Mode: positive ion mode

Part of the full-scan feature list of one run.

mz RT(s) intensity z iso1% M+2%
691.504 972 1.4e1 - - -
394.341 972 1.2e1 - - -
540.546 973 5.1e1 - - -
574.536 973 3.9e1 - - -
600.562 973 3.2e1 - - -
670.637 973 2.7e1 - - -
584.613 973 2.7e1 - - -
445.325 973 2.7e1 - - -
629.590 973 1.8e1 - - -
531.371 973 1.3e1 - - -
129.991 973 9.7e0 - - -
610.624 973 5.2e1 - - -
551.524 973 4.2e1 - - -
534.510 973 3.4e1 - - -
649.638 973 3.0e1 - - -
584.510 973 2.0e1 - - -
473.349 973 2.0e1 - - -
105.957 973 1.3e1 - - -
170.094 973 1.2e1 - - -
589.551 974 4.1e1 - - -
243.890 974 3.7e1 - - -
609.618 974 3.4e1 - - -
434.334 974 1.8e1 - - -
514.534 974 1.5e1 - - -
656.608 974 2.9e1 - - -
140.997 974 2.9e1 - - -
544.484 974 2.3e1 - - -
500.512 974 1.6e1 - - -
335.280 974 1.2e1 - - -
540.554 975 5.1e1 - - -
357.269 975 3.9e1 - - -
600.536 975 3.9e1 - - -
556.582 975 2.9e1 - - -
615.554 975 2.7e1 - - -
515.423 975 1.4e1 - - -
593.577 975 4.7e1 - - -
313.239 975 3.4e1 - - -
603.567 975 3.3e1 - - -
496.489 975 3.3e1 - - -
661.648 975 2.0e1 - - -
102.090 975 2.0e1 - - -
478.446 975 1.1e1 - - -
638.650 976 4.8e1 - - -
666.663 976 4.1e1 - - -
511.502 976 1.8e1 - - -
635.150 976 4.6e1 - - -
569.581 976 3.3e1 - - -
688.672 976 3.2e1 - - -
539.521 976 3.2e1 - - -
136.025 976 2.8e1 - - -
561.523 976 2.6e1 - - -
696.642 976 1.5e1 - - -
618.603 977 5.2e1 - - -
635.621 977 4.4e1 - - -
520.476 977 2.9e1 - - -
716.697 977 2.5e1 - - -
443.338 977 2.2e1 - - -
102.129 977 2.0e1 - - -
579.574 977 4.2e1 - - -
522.496 977 4.1e1 - - -
651.657 977 3.3e1 - - -
546.502 977 2.6e1 - - -
559.507 977 2.2e1 - - -
434.324 977 1.8e1 - - -
521.475 977 1.8e1 - - -
339.346 977 1.8e1 - - -
662.660 978 5.1e1 - - -
532.477 978 2.9e1 - - -
525.522 978 2.5e1 - - -
217.110 978 2.4e1 - - -
626.566 978 2.2e1 - - -
415.311 978 1.7e1 - - -
715.221 978 1.4e1 - - -
170.100 978 1.4e1 - - -
508.491 978 3.1e1 - - -
542.559 978 3.1e1 - - -
327.248 978 1.9e1 - - -
715.197 978 1.9e1 - - -
507.456 978 1.7e1 - - -
630.592 979 4.6e1 - - -
548.513 979 4.2e1 - - -
498.503 979 3.1e1 - - -
495.463 979 3.0e1 - - -
556.579 979 3.0e1 - - -
583.599 979 3.0e1 - - -
586.524 979 3.0e1 - - -
657.608 979 2.4e1 - - -
677.673 979 2.3e1 - - -
223.994 979 2.1e1 - - -
102.088 979 2.0e1 - - -
928.248 979 1.1e1 - - -
464.411 979 9.3e0 - - -
512.509 979 4.4e1 1 42 -
143.962 979 4.2e1 - - -
593.589 979 4.1e1 - - -
560.511 979 3.8e1 - - -
586.532 979 3.5e1 - - -
549.510 979 3.2e1 - - -
399.312 979 2.8e1 - - -
223.989 979 2.0e1 - - -
570.599 979 1.9e1 - - -
105.956 979 1.4e1 - - -
478.446 979 1.1e1 - - -
602.566 980 4.8e1 - - -
579.563 980 3.9e1 - - -
577.550 980 3.8e1 - - -
336.333 980 3.1e1 - - -
141.001 980 2.8e1 - - -
694.728 980 2.0e1 - - -
284.915 980 1.6e1 - - -
633.451 980 1.4e1 - - -
537.511 980 3.8e1 - - -
511.500 980 2.5e1 - - -
530.472 980 2.0e1 - - -
453.786 980 1.6e1 - - -
637.419 980 1.3e1 - - -
113.020 980 1.3e1 - - -
540.553 981 4.9e1 - - -
660.643 981 4.7e1 - - -
548.524 981 4.7e1 - - -
638.663 981 4.5e1 - - -
664.661 981 4.1e1 - - -
534.500 981 4.1e1 - - -
182.192 981 4.0e1 - - -
498.498 981 2.4e1 - - -
670.623 981 2.4e1 - - -
665.680 981 2.2e1 - - -
519.466 981 1.9e1 - - -
129.989 981 1.1e1 - - -
547.496 981 2.4e1 - - -
443.334 981 2.2e1 - - -
673.651 981 2.1e1 - - -
531.461 981 1.7e1 - - -
763.511 981 1.4e1 - - -
698.620 981 1.4e1 - - -
146.983 982 4.7e1 - - -
551.538 982 4.4e1 - - -
666.689 982 2.9e1 - - -
603.563 982 2.9e1 - - -
625.646 982 2.5e1 - - -
492.447 982 1.7e1 - - -
149.024 982 1.2e1 - - -
569.465 982 1.1e1 - - -
477.408 982 1.1e1 - - -
600.549 982 3.1e1 - - -
571.493 982 2.6e1 - - -
702.678 982 2.4e1 - - -
544.478 982 2.0e1 - - -
171.149 982 1.1e1 - - -
142.094 982 7.7e0 - - -
644.607 983 4.5e1 - - -
649.650 983 3.5e1 - - -
273.171 983 1.8e1 - - -
487.363 983 1.8e1 - - -
567.571 983 4.4e1 - - -
626.606 983 4.0e1 - - -
688.674 983 3.4e1 - - -
102.093 983 1.9e1 - - -
531.471 983 1.8e1 - - -
184.985 984 3.9e1 - - -
573.512 984 3.8e1 - - -
609.608 984 3.3e1 - - -
327.256 984 1.9e1 - - -
790.593 984 1.1e1 - - -
524.525 984 5.3e1 - - -
554.558 984 4.9e1 - - -
526.527 984 4.8e1 - - -
536.523 984 4.7e1 - - -
662.660 984 4.4e1 - - -
563.537 984 3.5e1 - - -
619.592 984 3.3e1 - - -
584.496 984 2.2e1 - - -
519.452 984 2.0e1 - - -
548.517 985 5.1e1 - - -
588.549 985 4.4e1 - - -
539.530 985 3.4e1 - - -
534.507 985 3.3e1 - - -
663.633 985 3.2e1 - - -
385.302 985 2.8e1 - - -
570.598 985 2.7e1 - - -
612.648 985 1.9e1 - - -
639.669 985 1.9e1 - - -
730.702 985 1.5e1 - - -
357.262 985 3.6e1 - - -
509.488 985 2.0e1 - - -
514.533 985 1.9e1 - - -
440.369 985 1.8e1 - - -
637.623 986 3.0e1 - - -
556.579 986 2.7e1 - - -
728.709 986 2.5e1 - - -
706.712 986 2.1e1 - - -
371.289 986 2.1e1 - - -
658.632 986 4.8e1 - - -
674.657 986 4.0e1 - - -
676.669 986 4.0e1 - - -
553.551 986 3.7e1 - - -
615.557 986 2.9e1 - - -
559.496 986 2.7e1 - - -
793.567 986 2.2e1 - - -
693.626 986 1.9e1 - - -
223.992 986 1.8e1 - - -
751.517 986 1.5e1 - - -
510.498 987 3.9e1 - - -
678.696 987 3.8e1 - - -
589.551 987 3.1e1 - - -
561.509 987 3.1e1 - - -
186.983 987 1.5e1 - - -
526.422 987 1.3e1 - - -
610.627 987 4.5e1 - - -
583.589 987 2.9e1 - - -
647.630 987 2.8e1 - - -
496.503 987 2.1e1 - - -
466.435 987 1.5e1 - - -
635.453 987 1.3e1 - - -
386.306 987 1.0e1 - - -
630.591 988 4.6e1 - - -
577.544 988 3.9e1 - - -
638.657 988 3.7e1 - - -
690.683 988 3.7e1 - - -
549.508 988 3.5e1 - - -
579.556 988 3.5e1 - - -
600.549 988 3.2e1 - - -
525.517 988 3.1e1 - - -
663.458 988 2.5e1 - - -
140.995 988 1.9e1 - - -
100.014 988 1.1e1 - - -
401.289 988 4.2e1 - - -
601.543 988 3.7e1 - - -
605.585 988 3.0e1 - - -
575.534 988 2.9e1 - - -
477.426 988 8.1e0 - - -
624.643 989 5.2e1 - - -
581.585 989 3.6e1 - - -
653.674 989 3.0e1 - - -
577.397 989 2.0e1 - - -
565.550 989 3.7e1 - - -
663.655 989 2.5e1 - - -
111.521 989 2.0e1 - - -
541.441 989 1.0e1 - - -
549.518 990 3.2e1 - - -
661.654 990 2.7e1 - - -
545.467 990 2.5e1 - - -
528.413 990 2.3e1 - - -
397.330 990 2.3e1 - - -
173.084 990 1.0e1 - - -
672.648 990 4.1e1 1 42 -
664.670 990 3.8e1 - - -
357.271 990 3.6e1 - - -
563.536 990 3.3e1 - - -
520.478 990 2.5e1 - - -
677.668 990 2.4e1 - - -
612.637 990 2.1e1 - - -
519.471 990 1.9e1 - - -
650.660 991 5.1e1 - - -
103.959 991 2.8e1 - - -
601.558 991 2.4e1 - - -
508.486 991 2.0e1 - - -
473.353 991 1.7e1 - - -
642.600 991 3.5e1 - - -
651.646 991 3.1e1 - - -
443.337 991 3.1e1 - - -
313.240 991 2.9e1 - - -
542.554 991 2.4e1 - - -
687.680 991 1.1e1 - - -
652.684 992 3.8e1 - - -
637.663 992 3.2e1 - - -
518.461 992 1.7e1 - - -
261.139 992 1.5e1 - - -
746.590 992 1.0e1 - - -
147.934 992 1.0e1 - - -
630.603 992 4.7e1 - - -
635.623 992 3.4e1 - - -
693.472 992 2.4e1 - - -
146.983 993 4.3e1 - - -
660.624 993 3.9e1 - - -
406.336 993 3.8e1 - - -
645.598 993 2.9e1 - - -
612.183 993 2.8e1 - - -
561.526 993 2.4e1 - - -
415.303 993 2.2e1 - - -
730.712 993 1.8e1 - - -
170.096 993 1.8e1 - - -
610.632 993 5.1e1 - - -
401.285 993 3.4e1 - - -
567.563 993 3.2e1 - - -
562.531 994 4.9e1 - - -
556.582 994 2.6e1 - - -
530.468 994 1.6e1 - - -
707.515 994 1.2e1 - - -
478.434 994 1.1e1 - - -
660.641 994 4.6e1 - - -
602.564 994 4.2e1 - - -
546.498 994 3.1e1 - - -
512.514 994 2.9e1 - - -
770.745 994 7.1e0 - - -
534.501 995 4.2e1 - - -
611.181 995 4.0e1 - - -
688.669 995 2.7e1 - - -
539.542 995 2.5e1 - - -
341.267 995 2.3e1 - - -
507.477 995 1.9e1 - - -
413.275 995 3.7e1 - - -
522.499 995 3.3e1 - - -
359.261 995 1.0e1 - - -
738.633 995 9.7e0 - - -
632.624 996 4.9e1 - - -
540.554 996 3.8e1 - - -
579.555 996 3.6e1 - - -
551.533 996 3.5e1 - - -
668.603 996 3.1e1 - - -
139.989 996 2.5e1 - - -
684.631 996 2.3e1 - - -
506.460 996 2.2e1 - - -
407.333 996 2.0e1 - - -
182.963 996 1.4e1 - - -
591.559 996 3.6e1 - - -
537.513 996 3.1e1 - - -
573.444 996 2.8e1 - - -
105.959 996 1.5e1 - - -
662.646 997 4.6e1 - - -
146.982 997 4.6e1 - - -
540.544 997 4.5e1 - - -
445.316 997 3.7e1 - - -
406.340 997 3.6e1 - - -
690.693 997 3.5e1 - - -
619.586 997 3.3e1 - - -
584.621 997 2.1e1 - - -
129.991 997 2.0e1 - - -
355.285 997 1.6e1 - - -
621.616 997 4.1e1 - - -
357.261 997 4.1e1 - - -
638.644 997 4.1e1 - - -
313.236 997 3.7e1 - - -
385.291 997 2.9e1 - - -
625.644 997 2.4e1 - - -
626.659 997 1.6e1 - - -
145.956 997 1.3e1 - - -
462.405 997 1.0e1 - - -
548.521 998 3.9e1 - - -
565.549 998 3.8e1 - - -
588.549 998 3.8e1 - - -
579.566 998 3.4e1 - - -
652.668 998 2.8e1 - - -
647.628 998 2.8e1 - - -
184.986 998 2.4e1 - - -
480.451 998 2.4e1 - - -
671.614 998 2.0e1 - - -
703.672 998 1.8e1 - - -
528.546 998 1.8e1 - - -
466.439 998 1.3e1 - - -
581.572 998 3.7e1 - - -
702.698 998 2.9e1 - - -
642.587 998 2.9e1 - - -
673.643 998 2.2e1 - - -
100.512 998 2.0e1 - - -
636.643 999 4.8e1 - - -
623.633 999 2.2e1 - - -
479.429 999 9.6e0 - - -
526.530 999 3.5e1 - - -
520.486 999 2.7e1 - - -
217.112 999 2.6e1 - - -
533.487 999 2.5e1 - - -
441.357 999 2.3e1 - - -
701.674 999 2.1e1 - - -
341.272 999 1.9e1 - - -
541.552 999 1.6e1 - - -
633.614 1000 3.6e1 - - -
611.633 1000 2.0e1 - - -
470.469 1000 1.4e1 - - -
149.934 1000 1.0e1 - - -
399.313 1001 3.7e1 - - -
603.566 1001 2.8e1 - - -
489.359 1001 2.4e1 - - -
584.590 1001 2.4e1 - - -
640.596 1001 1.8e1 - - -
498.496 1001 1.8e1 - - -
481.443 1001 8.7e0 - - -
664.670 1001 3.2e1 - - -
261.140 1001 2.8e1 - - -
473.353 1001 2.0e1 - - -
170.099 1001 1.6e1 - - -
784.579 1002 4.0e1 - - -
628.570 1002 3.2e1 - - -
632.607 1002 5.1e1 - - -
605.583 1002 3.6e1 - - -
630.598 1002 3.4e1 - - -
639.658 1002 2.0e1 - - -
643.582 1002 1.6e1 - - -
706.715 1002 1.5e1 - - -
534.505 1003 3.7e1 - - -
549.511 1003 3.6e1 - - -
600.551 1003 3.4e1 - - -
560.518 1003 3.2e1 - - -
686.666 1003 2.9e1 - - -
670.625 1003 2.3e1 - - -
507.468 1003 1.8e1 - - -
143.960 1003 1.4e1 - - -
527.423 1003 1.3e1 - - -
563.536 1003 3.0e1 - - -
583.598 1003 2.5e1 - - -
